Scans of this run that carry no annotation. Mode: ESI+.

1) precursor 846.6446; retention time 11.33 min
m/z (Th)|I(rel)
162.9934|0.042
167.0502|0.054
218.0847|0.040
221.9891|0.033
235.0963|0.055
254.9878|0.041
281.1042|0.032
317.8907|0.049
339.9238|0.031
355.0666|0.071
359.9352|0.051
409.1960|0.050
519.0822|0.031
544.9106|0.032
604.4567|0.040
605.4657|0.030
633.4540|0.056
655.2396|0.039
662.0314|0.031
734.5076|0.061
735.5170|0.046
741.5100|0.036
771.5427|0.039
777.5884|0.038
843.5097|0.043
843.6193|0.052
844.5562|0.048
846.6454|1.000

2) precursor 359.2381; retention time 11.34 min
m/z (Th)|I(rel)
202.9888|0.096
203.0657|0.129
222.9692|0.133
357.2269|0.100
359.2419|1.000

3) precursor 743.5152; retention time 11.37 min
m/z (Th)|I(rel)
129.9826|0.144
193.1218|0.078
198.9901|0.093
231.0521|0.070
268.9396|0.099
270.9895|0.118
271.7411|0.091
276.9481|0.102
287.9547|0.067
298.8723|0.069
301.2122|0.077
324.1583|0.105
372.0200|0.088
400.9759|0.078
405.2041|0.072
431.2138|0.067
481.4065|0.112
505.2389|0.097
522.0040|0.093
530.9781|0.077
538.0278|0.129
540.9939|0.080
633.4313|0.085
674.5444|0.134
729.4818|0.061
740.8726|0.227
741.4953|0.110
743.5126|1.000

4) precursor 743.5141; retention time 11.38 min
m/z (Th)|I(rel)
186.1340|0.142
212.9452|0.084
220.9994|0.078
233.0156|0.062
242.1359|0.096
265.9639|0.074
268.9528|0.093
317.2017|0.112
326.9365|0.111
356.9807|0.076
422.2618|0.095
455.0256|0.063
469.2061|0.159
473.9886|0.121
513.0150|0.064
514.9386|0.067
549.4893|0.086
571.4528|0.091
607.2878|0.063
611.0269|0.067
619.3583|0.064
634.4245|0.058
660.9873|0.083
673.2877|0.100
673.5100|0.058
700.9568|0.061
740.1006|0.159
743.5231|1.000

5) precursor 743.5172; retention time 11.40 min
m/z (Th)|I(rel)
103.9386|0.058
113.0492|0.112
117.9561|0.181
158.9593|0.072
170.0230|0.069
262.1803|0.075
264.9794|0.048
266.1423|0.053
312.9908|0.073
315.1855|0.081
353.0571|0.095
381.2950|0.078
401.2964|0.053
420.9350|0.047
446.9337|0.045
521.0894|0.055
521.2990|0.045
567.1963|0.058
589.0626|0.050
633.4611|0.061
656.2449|0.050
702.9427|0.091
729.8201|0.074
741.3084|0.053
741.4387|0.093
741.6672|0.088
741.9525|0.123
743.5220|1.000

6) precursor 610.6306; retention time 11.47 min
m/z (Th)|I(rel)
111.1183|0.100
132.9890|0.209
158.9605|0.107
163.0009|0.096
200.0257|0.138
206.9402|0.142
212.1253|0.064
259.1286|0.062
265.9524|0.076
282.2758|0.976
283.2775|0.110
299.3048|0.536
309.3286|0.216
310.3080|1.000
311.3133|0.294
312.3136|0.122
327.3435|0.262
362.9416|0.128
405.9698|0.096
419.2147|0.099
435.9734|0.100
504.0495|0.092
539.2244|0.083
565.5735|0.234
566.5743|0.160
567.5710|0.077
608.4673|0.079
608.7751|0.107

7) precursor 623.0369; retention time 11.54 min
m/z (Th)|I(rel)
117.9621|0.200
182.8863|0.115
248.9737|0.168
329.9434|0.124
330.8895|0.127
330.9426|0.111
331.9931|0.148
351.9630|0.168
393.9698|0.343
394.0380|0.121
411.9776|0.112
413.9802|0.225
415.0090|0.143
416.9403|0.225
455.9842|0.265
475.9940|0.230
477.9948|0.282
479.0274|0.111
479.9884|0.127
519.9915|0.202
540.0026|0.845
540.1907|0.155
541.0047|0.386
541.1598|0.129
558.0093|0.377
619.3651|0.130
620.4830|0.118
623.0400|1.000

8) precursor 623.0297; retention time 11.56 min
m/z (Th)|I(rel)
115.9625|0.089
170.9663|0.109
187.9466|0.095
215.0285|0.092
232.9118|0.081
245.9825|0.091
289.9369|0.100
324.1507|0.098
333.9496|0.115
351.9514|0.142
391.9929|0.106
393.9654|0.331
412.0038|0.092
412.9725|0.096
413.9657|0.090
415.9758|0.145
457.9884|0.084
475.9890|0.148
476.9884|0.176
477.9985|0.330
510.9936|0.089
540.0053|0.788
541.0118|0.233
558.0021|0.287
565.1783|0.113
568.0606|0.083
602.0228|0.083
623.0334|1.000

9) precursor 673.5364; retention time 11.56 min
m/z (Th)|I(rel)
115.9621|0.118
158.9937|0.098
196.9714|0.096
198.9709|0.105
229.0033|0.158
268.0958|0.141
332.7900|0.080
356.2254|0.082
379.0029|0.069
385.0560|0.078
432.2818|0.100
436.1620|0.090
464.8389|0.096
469.2005|0.096
525.1957|0.144
559.4103|0.127
561.3973|0.296
561.4933|0.078
562.4255|0.111
594.0163|0.101
606.4635|0.131
607.1999|0.078
629.2198|0.062
629.3994|0.095
631.2693|0.067
670.4252|0.088
671.6219|0.065
673.5303|1.000

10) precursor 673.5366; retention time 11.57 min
m/z (Th)|I(rel)
158.9523|0.079
287.1473|0.095
333.0135|0.102
333.9433|0.129
335.2185|0.097
376.1983|0.105
398.0500|0.086
401.0369|0.134
402.9636|0.128
405.2286|0.124
482.9128|0.081
489.0709|0.071
537.4894|0.074
556.5164|0.121
561.4098|0.097
562.4186|0.150
563.4191|0.158
564.9592|0.095
589.5321|0.071
590.0123|0.081
603.3579|0.065
606.5115|0.108
619.2349|0.097
631.4135|0.115
656.5175|0.095
669.9113|0.144
671.6032|0.113
673.5293|1.000

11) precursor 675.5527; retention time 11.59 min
m/z (Th)|I(rel)
205.0425|0.112
301.1801|0.101
335.0753|0.084
339.1556|0.103
345.2277|0.146
355.1495|0.089
387.0102|0.103
407.0904|0.103
431.1269|0.101
431.2650|0.080
436.9627|0.083
451.3020|0.118
472.2975|0.084
473.4128|0.087
561.4296|0.199
605.5046|0.204
606.0546|0.124
606.4188|0.089
607.2742|0.086
628.5006|0.092
631.4406|0.100
636.9601|0.106
643.9651|0.141
654.9135|0.093
673.4381|0.104
673.4802|0.133
673.5283|1.000
675.5457|0.793

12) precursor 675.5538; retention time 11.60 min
m/z (Th)|I(rel)
132.9837|0.096
165.0341|0.097
302.1831|0.060
306.9458|0.049
340.9330|0.064
387.0941|0.091
432.1074|0.048
469.2003|0.077
494.9618|0.095
520.2477|0.065
521.9554|0.065
539.3731|0.062
561.4084|0.097
563.4280|0.173
564.4595|0.064
571.5062|0.066
609.0000|0.045
612.9581|0.068
637.5364|0.058
673.0495|0.057
673.4163|0.100
673.5402|0.819
675.5525|1.000

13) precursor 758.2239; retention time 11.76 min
m/z (Th)|I(rel)
147.0669|0.171
149.0431|0.392
167.0612|0.161
207.1086|0.164
221.0839|0.225
222.0836|0.200
225.0429|0.579
239.0932|0.605
281.0481|1.000
299.0619|0.997
300.0614|0.226
326.9594|0.213
341.0121|0.556
343.0270|0.166
355.0647|0.382
356.0643|0.385
359.0253|0.547
360.0321|0.231
361.0236|0.164
415.0447|0.392
416.0310|0.344
417.0280|0.159
429.0865|0.312
430.0821|0.180
474.9852|0.159
503.1026|0.423
504.1169|0.387
756.4878|0.274

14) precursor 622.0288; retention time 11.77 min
m/z (Th)|I(rel)
125.9874|0.014
149.9171|0.019
168.0036|0.014
208.9756|0.015
225.9902|0.015
229.9230|0.016
269.9360|0.016
289.9523|0.018
290.9241|0.030
311.0028|0.021
311.2896|0.014
331.0036|0.020
331.9622|0.028
351.9640|0.029
353.9632|0.029
393.9679|0.035
413.9669|0.022
415.9712|0.015
455.9903|0.032
457.9961|0.017
475.9967|0.039
478.0007|0.034
478.9597|0.020
539.9448|0.018
540.0001|0.127
558.0228|0.069
620.3708|0.016
622.0303|1.000

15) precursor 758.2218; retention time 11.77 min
m/z (Th)|I(rel)
147.0628|0.213
149.0417|0.257
150.0936|0.136
167.0529|0.152
221.0850|0.301
225.0417|0.496
239.0985|0.256
257.1246|0.146
266.9953|0.147
281.0480|0.888
282.0538|0.257
299.0601|1.000
299.1247|0.139
301.0603|0.255
341.0160|0.540
342.0267|0.207
355.0706|0.674
359.0238|0.344
360.0324|0.146
400.9817|0.144
415.0365|0.148
416.0361|0.242
429.0921|0.535
430.0997|0.138
431.0924|0.264
505.1061|0.205
718.9976|0.181
756.5014|0.218

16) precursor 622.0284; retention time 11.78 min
m/z (Th)|I(rel)
125.9938|0.016
129.9874|0.013
229.9250|0.014
275.9437|0.012
290.0026|0.012
320.0392|0.016
331.9575|0.019
351.9592|0.037
354.9377|0.023
386.8341|0.015
391.9923|0.013
393.9742|0.031
413.9960|0.025
414.9727|0.017
415.9708|0.021
433.9777|0.020
456.0005|0.021
457.9897|0.019
475.9920|0.032
477.9907|0.048
520.2285|0.013
526.2596|0.014
540.0081|0.127
541.0187|0.041
558.0102|0.017
558.0603|0.015
619.3721|0.034
622.0278|1.000

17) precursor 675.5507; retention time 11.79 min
m/z (Th)|I(rel)
115.9584|1.000
158.9634|0.538
191.0268|0.527
215.1184|0.624
247.1282|0.871
295.0904|0.559
305.0505|0.903
320.9727|0.656
321.0010|0.720
336.9815|0.527
347.1718|0.538
360.9261|0.731
380.9925|0.667
401.0317|0.806
404.9762|0.613
415.2791|0.667
429.1853|0.720
443.0114|0.559
468.1302|0.817
469.2124|0.624
472.9823|0.936
563.4518|0.570
568.9669|0.613
607.2672|0.613
608.1584|0.613
611.0400|0.549
673.1180|0.774
673.5125|0.796

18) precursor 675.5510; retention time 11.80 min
m/z (Th)|I(rel)
129.9847|0.068
222.9854|0.111
229.1157|0.080
233.8842|0.068
253.0303|0.072
400.9551|0.073
410.2527|0.112
428.9588|0.068
447.0566|0.084
455.0201|0.072
471.1832|0.100
473.2502|0.098
497.7382|0.068
541.0301|0.073
561.4187|0.094
564.4298|0.118
565.7361|0.125
568.5233|0.071
573.9516|0.071
604.5880|0.098
608.2720|0.075
637.0268|0.073
672.3079|0.073
672.6174|0.093
673.4697|0.154
673.5058|0.160
673.5592|0.108
675.5491|1.000

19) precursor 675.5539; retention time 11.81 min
m/z (Th)|I(rel)
117.9558|0.096
145.0060|0.082
162.0475|0.098
211.0020|0.090
216.0921|0.071
251.0061|0.070
251.2313|0.061
265.9575|0.066
269.1483|0.097
336.9823|0.109
337.0546|0.064
348.2611|0.070
424.1901|0.059
431.9998|0.083
436.9919|0.080
450.9871|0.074
451.2959|0.069
475.1124|0.072
551.9656|0.066
563.4225|0.264
568.2111|0.097
585.5283|0.082
608.4441|0.063
611.0247|0.073
614.9866|0.064
627.4973|0.070
647.2930|0.102
675.5582|1.000

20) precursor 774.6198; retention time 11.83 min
m/z (Th)|I(rel)
156.9848|0.089
173.0750|0.159
221.0833|0.060
226.9621|0.103
272.9704|0.083
336.9902|0.097
404.9749|0.114
434.0555|0.056
479.3853|0.065
491.3225|0.087
500.9908|0.074
530.9799|0.096
545.5016|0.093
563.2722|0.070
571.0039|0.070
588.5699|0.065
615.4866|0.058
628.9843|0.117
639.0571|0.107
662.4683|0.063
687.8882|0.067
695.0395|0.063
705.0303|0.070
707.3724|0.139
730.0421|0.073
735.0089|0.129
771.7508|0.115
774.6301|1.000

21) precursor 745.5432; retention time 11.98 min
m/z (Th)|I(rel)
133.9846|0.132
140.9727|0.167
161.0176|0.115
164.0273|0.108
170.9521|0.126
175.0324|0.169
205.0373|0.175
226.9477|0.232
228.9440|0.149
265.1936|0.158
334.8453|0.082
339.0247|0.167
352.1480|0.160
404.9730|0.104
441.9673|0.149
444.0095|0.091
495.0240|0.125
515.0441|0.180
583.7480|0.158
611.0072|0.264
635.0016|0.091
664.9899|0.078
678.9855|0.139
686.9948|0.084
742.9890|0.084
743.5216|0.266
744.0271|0.145
745.5432|1.000

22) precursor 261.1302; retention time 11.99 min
m/z (Th)|I(rel)
161.1158|0.166
165.0601|0.187
245.0781|0.125
261.1322|1.000

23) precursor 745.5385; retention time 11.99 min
m/z (Th)|I(rel)
158.9610|0.103
172.0023|0.123
194.9974|0.117
204.0562|0.115
231.0478|0.155
290.9778|0.087
313.2387|0.191
340.0572|0.152
344.9940|0.173
361.1750|0.112
390.0804|0.087
407.2726|0.088
439.2881|0.107
449.1915|0.088
460.2204|0.079
477.3373|0.079
511.1467|0.085
567.2095|0.104
587.0602|0.107
591.1927|0.079
608.0524|0.120
608.9835|0.141
611.0739|0.093
672.3232|0.123
681.2518|0.093
706.8077|0.099
742.1441|0.103
745.5423|1.000

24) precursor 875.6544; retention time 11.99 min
m/z (Th)|I(rel)
106.9623|0.161
158.9633|0.234
198.9960|0.176
230.9804|0.110
269.1416|0.178
314.9757|0.121
325.0294|0.156
374.2083|0.185
381.0298|0.130
383.1354|0.132
392.1172|0.152
396.2409|0.156
401.9509|0.143
458.9519|0.172
517.2231|0.172
552.2916|0.114
589.1434|0.126
631.3796|0.161
633.2718|0.121
705.4957|0.189
737.0614|0.119
761.5070|0.143
854.5182|0.117
859.0488|0.126
872.6032|0.114
873.5790|0.289
873.6373|0.359
875.6506|1.000

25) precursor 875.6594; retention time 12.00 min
m/z (Th)|I(rel)
131.9750|0.093
133.9806|0.103
148.9574|0.063
184.8836|0.103
217.1079|0.054
226.9530|0.184
237.0345|0.075
250.8904|0.053
307.0881|0.098
313.0695|0.081
332.9723|0.053
461.0914|0.053
467.1058|0.059
513.1920|0.071
601.5214|0.061
629.1937|0.060
664.9003|0.087
672.5177|0.053
689.4641|0.068
737.1143|0.061
761.5150|0.211
763.5199|0.056
818.7628|0.072
871.2476|0.079
873.0494|0.100
873.5469|0.056
873.6508|0.115
875.6550|1.000

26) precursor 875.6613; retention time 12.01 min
m/z (Th)|I(rel)
189.0167|0.053
217.1036|0.066
236.9303|0.074
247.0539|0.069
291.1026|0.062
299.0041|0.051
313.1021|0.080
325.1221|0.055
336.9394|0.065
337.9466|0.054
341.0350|0.066
419.1651|0.051
513.7592|0.057
567.1116|0.057
587.3881|0.064
613.1546|0.062
633.3932|0.059
651.0181|0.082
691.0190|0.051
706.5007|0.055
763.5820|0.060
793.0261|0.053
872.5628|0.092
873.0730|0.087
873.3311|0.066
873.5668|0.082
873.6420|0.281
875.6542|1.000

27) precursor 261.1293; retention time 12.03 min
m/z (Th)|I(rel)
112.9531|0.089
133.9748|0.106
138.1282|0.072
161.0919|0.103
175.0827|0.067
179.1045|0.060
185.1037|0.055
191.0953|0.055
201.1359|0.084
202.1222|0.074
231.0955|0.065
261.1332|1.000

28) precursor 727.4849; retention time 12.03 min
m/z (Th)|I(rel)
101.0688|0.095
129.9889|0.062
133.9784|0.047
164.1157|0.102
172.9840|0.080
186.9886|0.063
218.9272|0.072
222.9897|0.069
331.9333|0.061
344.0833|0.084
352.0127|0.065
391.8814|0.064
407.0418|0.074
425.1663|0.059
451.3283|0.056
456.9481|0.056
482.9645|0.048
524.2269|0.050
524.3226|0.052
631.3335|0.056
643.3640|0.054
660.9709|0.071
678.9902|0.054
685.4225|0.157
724.8398|0.200
725.1555|0.053
725.8510|0.056
727.4789|1.000

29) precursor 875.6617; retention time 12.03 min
m/z (Th)|I(rel)
165.0375|0.086
173.0841|0.166
174.0488|0.072
196.1083|0.100
222.9590|0.097
256.8791|0.129
259.9171|0.091
344.9100|0.076
467.0922|0.146
468.9747|0.107
490.9381|0.088
493.0124|0.087
525.1609|0.120
526.9983|0.074
536.2393|0.084
575.3392|0.107
577.0188|0.121
601.1012|0.086
651.4144|0.079
659.0828|0.109
762.5235|0.079
763.4868|0.087
807.4494|0.121
840.2147|0.084
872.5684|0.104
873.0795|0.089
873.6426|0.320
875.6595|1.000

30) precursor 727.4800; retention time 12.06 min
m/z (Th)|I(rel)
170.0293|0.072
222.9716|0.090
230.9737|0.070
272.9738|0.106
307.1493|0.066
312.2570|0.062
320.9319|0.072
358.9892|0.067
394.9385|0.088
407.9475|0.064
423.1066|0.079
431.9984|0.063
436.9355|0.082
511.3328|0.064
545.0222|0.066
567.2054|0.099
568.5176|0.063
588.5237|0.090
679.2446|0.111
685.4293|0.232
687.4221|0.067
709.7811|0.114
724.6686|0.068
724.8320|0.067
725.4205|0.066
725.4841|0.262
725.9546|0.069
727.4746|1.000

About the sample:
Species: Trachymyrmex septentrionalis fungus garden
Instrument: maXis
This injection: latitude and longitude as deposited: 34.92 N, 79.35 W; material: fungus garden; extract: dichloromethane-methanol 2:1; method: reverse phase C18, ESI positive, maXis Q-TOF
Data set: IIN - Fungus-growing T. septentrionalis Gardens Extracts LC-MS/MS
